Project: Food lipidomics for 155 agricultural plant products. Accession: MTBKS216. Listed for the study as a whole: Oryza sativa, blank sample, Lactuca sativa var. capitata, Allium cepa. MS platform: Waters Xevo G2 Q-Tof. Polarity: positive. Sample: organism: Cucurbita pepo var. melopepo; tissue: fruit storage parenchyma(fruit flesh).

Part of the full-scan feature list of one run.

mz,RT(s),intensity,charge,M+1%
135.101,186,6.2e2,-,-
193.143,187,7.2e2,-,-
423.284,187,6.7e2,-,-
387.344,188,5.2e2,-,-
157.130,189,5.9e2,-,-
437.344,189,4.9e2,-,-
337.332,189,1.4e3,-,-
119.091,190,1.1e3,-,-
193.146,190,7.4e2,-,-
241.704,190,4.7e2,-,-
457.367,191,4.7e2,-,-
237.170,191,4.7e2,-,-
583.408,191,7.3e2,-,-
497.338,191,5.8e2,-,-
436.338,192,1.2e3,-,-
493.382,192,7.5e2,-,-
689.497,192,7.4e2,-,-
430.376,192,7.1e2,-,-
349.268,192,4.6e2,-,-
450.347,192,1.7e3,-,-
803.536,192,1.4e3,-,-
524.389,192,1.3e3,-,-
478.350,192,1.2e3,-,-
450.381,192,6.7e2,-,-
195.123,192,5.5e2,-,-
209.079,194,1.5e3,-,-
594.466,194,1.2e3,-,-
582.432,194,6.0e2,-,-
988.695,194,5.9e2,-,-
457.350,194,5.6e2,-,-
171.134,194,5.8e2,-,-
664.505,195,7.6e2,-,-
114.090,195,5.8e2,-,-
388.336,196,1.5e3,-,-
736.478,196,1.3e3,-,-
241.204,196,1.1e3,-,-
199.171,196,4.8e2,-,-
135.098,197,5.2e2,-,-
584.419,198,1.2e3,-,-
235.176,198,5.5e2,-,-
